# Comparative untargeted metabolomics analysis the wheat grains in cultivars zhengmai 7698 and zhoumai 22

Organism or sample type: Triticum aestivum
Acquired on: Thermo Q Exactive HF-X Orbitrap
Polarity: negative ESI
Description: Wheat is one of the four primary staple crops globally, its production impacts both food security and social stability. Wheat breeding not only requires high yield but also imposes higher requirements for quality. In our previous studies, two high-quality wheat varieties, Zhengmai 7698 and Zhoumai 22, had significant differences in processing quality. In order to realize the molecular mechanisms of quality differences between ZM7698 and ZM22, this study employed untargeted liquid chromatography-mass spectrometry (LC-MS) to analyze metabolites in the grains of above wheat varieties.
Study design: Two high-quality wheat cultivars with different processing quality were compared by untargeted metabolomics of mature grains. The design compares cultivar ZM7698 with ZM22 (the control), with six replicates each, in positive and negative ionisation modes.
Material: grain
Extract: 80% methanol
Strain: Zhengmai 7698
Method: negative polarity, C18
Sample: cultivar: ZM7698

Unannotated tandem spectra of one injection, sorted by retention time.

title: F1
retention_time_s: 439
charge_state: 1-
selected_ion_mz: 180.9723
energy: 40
x: [59.013,71.013,89.023,101.023,112.984]
I: [3,2,2,3,100]

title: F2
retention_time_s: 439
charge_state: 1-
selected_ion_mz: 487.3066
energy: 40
x: [83.049,98.118,109.065,125.060,175.039,214.864,232.054,283.266,300.973,301.012,338.989,371.296,425.307,426.993,443.317,446.990,467.002,487.307]
I: [11,3,27,10,5,39,3,3,5,6,4,11,4,3,34,5,4,100]

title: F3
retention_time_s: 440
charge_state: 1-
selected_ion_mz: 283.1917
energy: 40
x: [59.013,92.995,116.996,166.993,194.988,213.757,213.781,214.995,215.165,216.992,221.191,223.002,235.001,242.988,254.988,262.996,265.184,268.042]
I: [31,8,9,14,15,13,100,17,51,27,50,10,9,15,13,20,24,11]

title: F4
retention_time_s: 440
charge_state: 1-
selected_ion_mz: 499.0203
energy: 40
x: [71.036,93.076,114.988,130.984,158.979,226.967,249.091,294.954,300.965,301.001,390.106,432.036,478.998]
I: [25,23,24,48,100,64,21,38,35,52,24,25,33]

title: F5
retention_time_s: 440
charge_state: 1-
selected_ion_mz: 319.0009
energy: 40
x: [84.002,88.078,112.984,114.989,154.993,202.995,215.762,215.793,238.994,250.994,259.003,278.989,290.988,298.993,300.958,301.002]
I: [9,9,100,70,12,10,13,12,20,12,12,28,14,43,9,15]

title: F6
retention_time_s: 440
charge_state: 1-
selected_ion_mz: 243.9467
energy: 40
x: [99.080,127.112,141.129,146.960,147.965,174.957,175.959,197.191,198.194,207.177,225.185,241.181]
I: [58,56,8,15,10,8,29,100,15,9,17,19]

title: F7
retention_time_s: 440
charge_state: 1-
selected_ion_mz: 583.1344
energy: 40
x: [112.985,118.966,146.960,174.931,174.955,214.935,242.944,243.198,300.986,310.931,311.188,378.920]
I: [10,3,44,2,100,16,52,2,4,27,4,10]

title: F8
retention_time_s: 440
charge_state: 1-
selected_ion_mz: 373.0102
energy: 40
x: [74.990,91.021,118.965,146.960,174.955,208.978,225.008,266.988,300.968,301.008,304.914,312.994,325.139,327.149,332.998,352.993,357.014,358.998]
I: [11,44,8,39,69,13,11,9,12,9,46,10,10,100,17,19,37,13]

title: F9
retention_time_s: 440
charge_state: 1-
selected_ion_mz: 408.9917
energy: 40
x: [75.083,77.956,152.997,157.940,252.990,256.222,300.985,302.990,389.001]
I: [38,33,42,30,30,32,100,38,91]

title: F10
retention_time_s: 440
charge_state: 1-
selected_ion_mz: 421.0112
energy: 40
x: [56.968,120.962,148.956,214.201,216.946,284.932,300.972,301.012,314.990,333.005,401.001]
I: [6,23,60,100,25,34,15,15,8,9,10]

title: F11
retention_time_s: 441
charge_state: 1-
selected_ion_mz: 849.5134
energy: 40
x: [64.956,78.958,216.194,216.220,234.946,241.016,271.230,301.000,673.017]
I: [25,43,100,95,22,27,25,55,25]

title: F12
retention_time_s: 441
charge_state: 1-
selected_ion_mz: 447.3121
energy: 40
x: [112.985,118.965,146.960,152.997,174.930,174.955,225.007,242.943,243.197,300.988,310.931,311.184,429.300,447.311]
I: [6,5,49,3,3,100,5,44,7,4,7,6,4,7]

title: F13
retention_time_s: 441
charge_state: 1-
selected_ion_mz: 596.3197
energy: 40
x: [58.995,78.958,152.997,198.221,214.234,214.259,293.216,300.993,380.752]
I: [8,15,10,8,28,100,18,36,9]

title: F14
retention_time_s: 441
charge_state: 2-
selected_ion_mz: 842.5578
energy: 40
x: [123.653,176.996,209.732,213.454,213.479,279.234,295.226,296.061,300.986,532.690,782.544,995.234]
I: [5,5,5,11,100,16,6,6,28,6,20,5]

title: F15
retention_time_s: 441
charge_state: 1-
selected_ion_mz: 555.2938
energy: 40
x: [94.970,178.057,283.156,300.988,346.903,474.984,487.315,555.299]
I: [25,27,38,66,31,38,100,80]

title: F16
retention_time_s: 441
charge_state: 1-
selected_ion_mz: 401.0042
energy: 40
x: [112.986,301.005,312.995,340.994,360.999,380.999]
I: [100,64,29,59,44,41]

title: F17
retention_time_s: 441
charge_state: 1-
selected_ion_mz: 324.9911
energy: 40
x: [183.013,228.991,257.009,257.214,264.993,276.992,284.999,300.998,304.991,307.230,324.991]
I: [24,16,18,18,35,18,22,37,49,14,100]

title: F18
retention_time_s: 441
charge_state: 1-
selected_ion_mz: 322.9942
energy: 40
x: [78.958,92.995,96.960,116.996,178.993,216.992,219.009,235.001,242.991,254.930,254.989,255.199,262.995,283.006,300.983,302.992,305.215,322.999]
I: [18,15,16,16,18,32,15,17,23,18,27,19,26,42,51,51,25,100]

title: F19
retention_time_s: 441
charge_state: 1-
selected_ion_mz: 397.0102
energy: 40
x: [70.086,90.933,146.924,192.931,213.926,213.952,231.936,240.992,261.043,264.997,290.992,301.008,356.985,369.338,376.995,385.726]
I: [8,20,12,25,50,100,9,15,8,11,13,28,17,10,28,8]

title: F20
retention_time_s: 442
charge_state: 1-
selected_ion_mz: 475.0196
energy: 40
x: [72.038,260.242,300.995,414.988,434.998,454.994,469.822]
I: [17,17,100,27,29,28,19]

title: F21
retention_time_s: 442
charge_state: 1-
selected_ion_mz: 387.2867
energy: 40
x: [102.056,112.984,114.990,123.046,179.109,180.976,187.948,215.053,215.078,259.000,300.965,301.000,315.164,326.997,341.116,346.996,366.991,369.246]
I: [39,87,41,32,17,10,10,25,100,11,10,24,43,13,19,11,29,13]

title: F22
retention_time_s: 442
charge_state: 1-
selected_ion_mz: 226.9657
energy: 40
x: [52.993,70.998,86.993,92.995,102.988,114.987,130.982,140.996,142.993,158.977,162.998,178.994,181.073,187.001,206.989,207.009,210.975]
I: [2,4,9,3,10,17,75,5,7,100,10,8,6,4,8,3,5]

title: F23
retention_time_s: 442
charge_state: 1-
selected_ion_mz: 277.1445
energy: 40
x: [94.863,121.029,127.113,128.997,134.038,188.998,192.991,200.997,205.159,209.006,216.992,228.992,233.158,236.997,256.988,277.148]
I: [14,28,38,14,41,17,44,14,63,29,27,46,51,17,43,100]

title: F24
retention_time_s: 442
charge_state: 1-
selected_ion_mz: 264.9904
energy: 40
x: [78.958,96.959,112.985,165.199,176.999,178.992,197.003,204.992,216.817,216.989,224.999,244.982,264.988]
I: [3,100,7,2,3,8,2,3,6,17,4,13,38]

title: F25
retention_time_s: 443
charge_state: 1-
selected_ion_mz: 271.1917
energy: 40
x: [116.996,129.088,187.000,202.994,204.989,209.191,228.759,230.988,231.010,250.993,253.181,271.193]
I: [5,3,5,5,17,36,3,5,5,15,36,100]

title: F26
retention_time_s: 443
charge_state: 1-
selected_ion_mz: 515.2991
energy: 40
x: [112.986,118.966,146.960,174.930,174.955,242.943,300.986,310.931]
I: [2,3,41,3,100,42,3,15]

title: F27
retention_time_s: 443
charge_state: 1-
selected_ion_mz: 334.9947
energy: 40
x: [102.097,202.885,228.991,266.989,267.200,285.933,294.986,300.973,301.015,314.993,317.215,334.999]
I: [16,13,28,29,29,13,19,50,39,51,28,100]

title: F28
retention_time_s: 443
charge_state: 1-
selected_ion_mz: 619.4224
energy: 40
x: [82.897,213.818,213.844,300.996]
I: [8,100,44,36]

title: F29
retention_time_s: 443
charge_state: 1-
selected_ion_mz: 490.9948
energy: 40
x: [86.040,147.065,300.961,301.002,471.000,484.509]
I: [30,30,50,100,35,29]

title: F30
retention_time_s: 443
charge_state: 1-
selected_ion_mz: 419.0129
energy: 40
x: [104.093,152.996,179.870,283.157,283.265,301.000,338.994,346.319,378.982,399.004,417.283]
I: [10,16,10,17,100,53,19,13,22,18,11]

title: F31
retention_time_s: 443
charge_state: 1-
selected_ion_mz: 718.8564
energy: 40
x: [78.971,138.070,301.001,481.083,678.519,710.096,710.207]
I: [16,16,100,18,18,20,17]

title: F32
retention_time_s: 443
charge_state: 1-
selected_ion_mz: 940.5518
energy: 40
x: [72.916,112.985,115.090,129.868,231.825,300.963,301.000,884.172]
I: [30,34,35,34,29,43,100,35]

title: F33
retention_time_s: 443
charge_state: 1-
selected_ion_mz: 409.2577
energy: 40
x: [78.958,152.997,281.253,297.284,300.991,303.025,328.997,340.990,341.269,343.221,368.980,388.993,409.263]
I: [25,40,47,46,55,17,18,35,80,22,32,28,100]

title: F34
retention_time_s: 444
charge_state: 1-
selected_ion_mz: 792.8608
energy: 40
x: [213.964,213.984,300.985,301.020,545.938]
I: [7,100,27,9,6]

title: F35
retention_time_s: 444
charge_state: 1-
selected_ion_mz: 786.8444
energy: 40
x: [144.840,174.120,181.895,213.767,269.872,269.908,280.694,300.970,301.009,609.047]
I: [27,32,25,100,28,32,27,42,68,30]

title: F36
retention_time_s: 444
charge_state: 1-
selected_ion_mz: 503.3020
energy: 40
x: [83.049,105.011,109.065,125.061,192.183,297.707,300.993,399.253,443.248,462.999,503.301]
I: [11,9,19,11,9,9,89,46,23,12,100]

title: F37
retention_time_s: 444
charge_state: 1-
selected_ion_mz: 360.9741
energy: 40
x: [57.053,89.023,112.986,157.011,169.010,209.157,214.822,214.848,215.241,252.992,257.713,275.206,280.987,293.180,293.217,297.187,300.996,340.991]
I: [11,100,26,81,9,30,52,82,10,15,13,24,14,39,85,19,61,20]

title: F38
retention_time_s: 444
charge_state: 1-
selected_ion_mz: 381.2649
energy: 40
x: [163.113,174.957,176.961,199.133,201.114,214.790,214.829,223.096,294.983,295.195,295.231,300.999,313.239,320.996,335.225,340.991,360.991,381.268]
I: [8,20,17,34,9,7,25,10,6,14,10,8,56,7,17,21,11,100]

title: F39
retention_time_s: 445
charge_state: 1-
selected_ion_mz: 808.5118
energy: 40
x: [113.150,146.935,169.832,214.987,300.970,301.008,398.394,407.807,627.528]
I: [7,8,8,100,16,12,10,8,9]

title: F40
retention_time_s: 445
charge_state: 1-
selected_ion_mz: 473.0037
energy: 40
x: [55.999,68.096,109.066,214.146,300.963,300.998,346.198,393.863,432.998,452.999,473.007]
I: [6,7,8,100,7,28,6,7,10,9,22]

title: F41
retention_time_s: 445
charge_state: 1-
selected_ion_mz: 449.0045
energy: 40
x: [78.958,112.986,152.997,174.957,176.963,178.157,214.068,214.106,214.144,214.187,244.949,300.991,342.404,356.416,368.991,381.274,409.002,449.001]
I: [45,21,73,35,19,16,20,53,100,25,26,35,17,19,22,19,28,79]

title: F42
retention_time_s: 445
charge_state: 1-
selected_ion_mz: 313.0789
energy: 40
x: [74.990,91.021,93.001,127.113,146.962,171.104,174.958,176.962,183.141,201.112,252.991,264.991,272.999,277.222,295.228,300.966,301.008,311.226]
I: [22,100,11,9,13,23,21,25,10,50,12,10,18,13,43,12,27,10]

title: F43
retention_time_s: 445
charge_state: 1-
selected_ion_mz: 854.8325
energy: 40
x: [135.889,175.060,300.977,584.590,657.277]
I: [54,54,100,54,47]

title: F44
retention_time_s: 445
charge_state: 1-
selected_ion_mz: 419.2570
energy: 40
x: [134.852,146.983,152.004,152.997,235.002,271.003,283.264,300.975,301.017,309.991,358.758,358.995,378.996,399.000,419.257]
I: [6,7,5,15,7,6,100,23,12,7,7,8,7,8,27]

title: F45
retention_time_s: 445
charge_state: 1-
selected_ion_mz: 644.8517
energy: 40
x: [72.014,123.032,163.816,181.154,212.014,216.117,216.144,254.318,298.751,300.978,301.010]
I: [18,17,19,18,18,100,95,18,20,44,25]

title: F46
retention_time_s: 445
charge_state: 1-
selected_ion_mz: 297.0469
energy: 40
x: [92.016,92.928,102.956,132.982,146.964,149.009,160.977,183.014,190.994,209.004,213.073,228.968,228.991,248.998,256.988,264.987,276.995,297.048]
I: [10,20,12,28,9,45,33,15,11,9,9,11,38,20,43,18,36,100]

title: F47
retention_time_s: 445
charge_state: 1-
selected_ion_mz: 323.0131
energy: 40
x: [146.961,178.994,186.941,199.000,214.931,214.957,214.994,216.991,219.005,255.196,262.997,277.182,283.003,300.967,301.001,302.992,305.215,313.899]
I: [11,12,16,15,100,36,15,29,14,51,20,30,14,10,34,51,21,10]

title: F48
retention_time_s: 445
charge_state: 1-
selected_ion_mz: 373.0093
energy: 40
x: [91.022,146.960,174.955,208.978,225.009,228.991,232.902,248.999,255.083,264.992,266.991,300.994,304.913,312.993,327.154,333.002,352.991,357.013]
I: [15,64,100,12,22,15,9,11,9,13,12,30,66,16,28,13,27,54]

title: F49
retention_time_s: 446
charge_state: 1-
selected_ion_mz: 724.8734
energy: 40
x: [112.986,214.902,214.928,300.985,597.269]
I: [25,100,100,66,18]

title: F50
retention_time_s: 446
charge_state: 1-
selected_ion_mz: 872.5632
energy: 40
x: [96.038,112.985,211.163,215.023,215.048,300.978,301.014,325.180,339.666]
I: [12,22,12,50,100,27,21,12,13]

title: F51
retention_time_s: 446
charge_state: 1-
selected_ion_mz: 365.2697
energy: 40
x: [132.981,149.967,160.977,218.992,228.966,261.820,266.990,278.989,301.002,324.994,344.996,347.259,365.271]
I: [12,6,25,6,8,6,6,10,23,10,8,100,76]

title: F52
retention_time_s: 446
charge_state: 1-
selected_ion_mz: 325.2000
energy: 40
x: [78.958,83.050,149.867,178.995,183.014,215.259,228.991,235.814,257.182,257.212,264.993,276.995,284.999,300.977,304.987,317.170]
I: [9,20,8,8,30,99,10,8,14,100,32,14,13,18,23,8]

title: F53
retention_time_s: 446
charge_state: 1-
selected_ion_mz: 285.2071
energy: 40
x: [51.057,78.958,120.962,148.957,168.992,178.994,180.990,214.217,216.946,216.989,224.999,240.201,240.992,244.988,264.994,267.200,268.945,285.207]
I: [4,16,15,42,4,7,4,57,9,19,4,4,3,14,18,12,3,100]

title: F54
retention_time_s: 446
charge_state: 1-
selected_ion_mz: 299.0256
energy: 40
x: [66.912,67.034,92.995,94.925,134.916,141.142,150.990,190.995,211.002,218.988,230.903,238.996,250.995,253.223,266.966,278.991,282.995]
I: [9,10,12,21,11,11,31,13,13,13,13,29,15,14,20,60,100]

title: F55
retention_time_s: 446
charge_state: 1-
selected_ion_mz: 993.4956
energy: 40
x: [215.121,215.148,268.813,301.000]
I: [100,64,12,33]

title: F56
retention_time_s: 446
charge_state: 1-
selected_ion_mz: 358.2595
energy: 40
x: [158.921,214.051,300.990,344.806]
I: [7,100,29,6]

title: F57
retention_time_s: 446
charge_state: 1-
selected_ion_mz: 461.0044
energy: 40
x: [57.938,152.996,214.000,214.039,214.076,300.973,301.034,352.987,363.835,441.001,460.998]
I: [14,25,27,100,19,18,16,24,16,30,77]

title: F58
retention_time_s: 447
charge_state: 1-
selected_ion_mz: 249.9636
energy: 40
x: [112.984,113.988,142.190,213.976,214.003,229.993]
I: [98,100,4,35,38,6]

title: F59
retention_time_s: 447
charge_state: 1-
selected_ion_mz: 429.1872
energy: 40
x: [83.963,86.866,89.023,112.985,157.011,293.215,301.003,315.198,340.984,361.199,370.133,389.000,408.993]
I: [17,17,89,100,80,52,35,21,21,84,21,26,33]

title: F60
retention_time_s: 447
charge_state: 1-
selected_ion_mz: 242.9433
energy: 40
x: [85.065,118.965,141.127,146.960,160.976,174.955,197.191,217.004,225.187,241.180]
I: [10,15,13,68,3,100,22,3,2,3]
